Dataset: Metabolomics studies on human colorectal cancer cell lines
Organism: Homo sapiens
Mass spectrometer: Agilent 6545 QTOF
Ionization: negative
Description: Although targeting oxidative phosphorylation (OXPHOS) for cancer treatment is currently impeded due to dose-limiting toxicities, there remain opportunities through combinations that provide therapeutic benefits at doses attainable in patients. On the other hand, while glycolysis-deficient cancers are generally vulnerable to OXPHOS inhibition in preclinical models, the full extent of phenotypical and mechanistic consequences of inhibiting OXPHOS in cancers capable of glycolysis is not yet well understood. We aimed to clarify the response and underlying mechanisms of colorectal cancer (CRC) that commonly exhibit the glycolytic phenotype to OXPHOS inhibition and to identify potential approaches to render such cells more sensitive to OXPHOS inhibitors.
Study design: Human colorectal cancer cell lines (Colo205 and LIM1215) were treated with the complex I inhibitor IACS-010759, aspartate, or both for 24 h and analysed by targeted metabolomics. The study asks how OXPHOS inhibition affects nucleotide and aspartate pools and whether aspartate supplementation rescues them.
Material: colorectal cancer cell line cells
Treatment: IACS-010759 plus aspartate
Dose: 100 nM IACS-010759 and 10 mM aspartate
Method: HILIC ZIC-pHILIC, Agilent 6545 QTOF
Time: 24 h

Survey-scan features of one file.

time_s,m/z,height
1235,603.986,2.3e3
1236,220.887,8.4e3
1236,236.861,8.0e3
1237,238.859,2.0e3
1237,257.924,2.2e3
1238,358.798,4.8e3
1238,242.979,1.9e3
1239,129.019,2.6e3
1240,358.819,2.0e3
1241,72.970,5.5e3
1241,85.030,2.7e3
1241,352.098,2.5e3
1242,89.000,2.2e3
1243,210.971,1.9e3
1244,160.965,6.2e3
1244,116.973,5.1e3
1244,398.793,2.4e3
1245,496.709,1.9e3
1246,154.915,5.5e3
1246,191.037,7.3e3
1246,120.053,4.4e3
1246,337.925,2.4e3
1247,111.009,3.8e3
1247,111.022,3.0e3
1247,257.926,2.2e3
1247,173.005,2.1e3
1247,199.954,2.1e3
1248,236.879,3.6e3
1249,417.094,2.5e3
1250,281.001,2.1e3
1250,244.984,2.0e3
1250,154.077,5.2e3
1250,414.764,2.4e3
1250,134.916,2.0e3
1252,96.960,8.6e3
1252,245.916,2.2e3
1254,88.988,3.7e3
1254,116.960,8.0e3
1255,72.981,2.8e3
1256,292.827,2.9e3
1256,560.900,2.8e3
1258,337.925,2.4e3
1259,174.954,4.4e3
1259,111.007,2.3e3
1259,174.972,2.0e3
1260,358.821,2.4e3
1260,276.874,2.4e3
1261,120.053,4.4e3
1262,242.981,2.1e3
1263,603.985,1.9e3
1264,417.095,2.4e3
1264,398.791,3.1e3
1264,422.086,3.1e3
1264,560.899,2.8e3
1264,352.098,2.6e3
1264,374.772,2.2e3
1264,197.975,2.2e3
1264,156.960,1.8e3
1265,276.873,2.4e3
1268,138.956,3.6e3
1268,180.989,2.6e3
1269,169.098,1.9e3
1270,603.986,1.9e3
1271,398.814,1.9e3
1271,111.006,2.0e3
1272,352.097,2.8e3
1272,494.991,1.9e3
1273,100.986,3.1e3
1275,337.925,2.0e3
1277,342.845,2.2e3
1278,394.998,2.3e3
1279,96.990,4.2e3
1279,156.945,3.8e3
1279,257.924,2.1e3
1280,165.000,2.0e3
1283,292.893,2.6e3
1283,144.991,2.6e3
1283,111.001,2.0e3
1283,144.975,3.2e3
1284,337.925,2.2e3
1285,156.960,2.1e3
1285,127.026,2.0e3
1286,78.978,2.5e3
1287,120.053,4.8e3
1287,342.845,2.0e3
1287,331.000,1.9e3
1292,234.923,3.6e3
1293,204.930,2.7e3
1294,352.097,3.5e3
1295,326.850,3.3e3
1296,100.999,2.0e3
1296,188.998,3.7e3
1298,257.929,2.2e3
1299,164.999,1.9e3
1300,188.981,7.0e3
1300,96.989,3.5e3
1300,281.003,2.3e3
1302,276.853,2.4e3
1306,78.977,2.7e3
1306,339.903,2.7e3
1306,238.978,2.5e3
1307,234.923,4.7e3
1307,560.899,2.7e3
1308,579.026,6.7e3
1308,337.926,2.4e3
1310,417.094,5.3e3
1310,544.965,2.9e3
1310,444.997,2.1e3
1310,242.980,2.3e3
1310,603.986,2.1e3
1310,139.014,1.9e3
1312,239.158,2.4e3
1312,257.924,2.1e3
1313,241.966,2.1e3
1314,560.897,2.7e3
1315,96.990,3.9e3
1315,156.959,3.6e3
1315,326.030,1.9e3
1316,138.956,2.1e3
1316,239.157,1.9e3
1317,255.232,2.3e3
1319,310.922,2.4e3
1320,139.014,2.1e3
1321,394.998,2.6e3
1321,231.004,2.7e3
1321,331.001,2.0e3
1323,166.054,2.7e3
1323,494.994,2.0e3
1325,313.951,2.9e3
1325,281.003,2.0e3
1325,234.941,2.7e3
1325,245.917,1.9e3
1328,244.905,3.3e3
1328,100.946,2.1e3
1328,132.938,2.0e3
1329,294.897,2.4e3
1329,166.054,2.3e3
1329,293.175,2.2e3
1330,189.034,1.9e3
1331,230.986,4.3e3
1331,257.926,2.8e3
1331,326.031,2.3e3
1332,380.975,2.7e3
1333,234.941,2.9e3
1333,239.159,2.1e3
1333,270.938,2.7e3
1333,259.921,2.3e3
1334,310.922,3.1e3
1334,260.920,2.0e3
1335,120.053,5.0e3
1335,344.999,1.9e3
1336,234.926,4.8e3
1337,78.977,2.6e3
1339,352.097,5.8e3
1339,310.876,2.5e3
1342,138.986,5.8e3
1342,313.951,4.4e3
1342,115.934,3.0e3
1342,144.060,2.0e3
1342,603.988,2.2e3
1343,417.095,6.8e3
1343,239.158,2.0e3
1344,234.940,3.6e3
1344,257.924,2.2e3
1345,147.029,2.1e3
1345,336.919,1.9e3
1346,242.979,2.6e3
1346,210.990,2.4e3
1346,560.899,2.7e3
1346,430.972,2.1e3
1347,244.984,2.2e3
1348,311.901,1.9e3
1348,210.972,4.5e3
1348,188.939,4.5e3
1348,139.001,3.9e3
1349,233.020,2.7e3
1349,257.930,2.3e3
1350,352.097,6.5e3
1350,111.001,1.9e3
1350,120.053,4.6e3
1350,115.003,2.0e3
1351,234.923,6.3e3
1351,92.025,2.0e3
1352,444.997,2.3e3
1353,132.923,2.9e3
1353,189.032,2.1e3
1355,288.969,5.5e3
1356,234.925,5.3e3
1356,163.988,2.7e3
1358,197.958,4.5e3
1358,281.003,2.1e3
1358,188.955,1.9e3
1359,294.898,3.4e3
1359,394.998,2.4e3
1359,257.944,1.9e3
1361,416.088,3.1e3
1361,310.875,2.1e3
1361,337.926,2.1e3
1363,120.053,4.8e3
1363,257.929,2.3e3
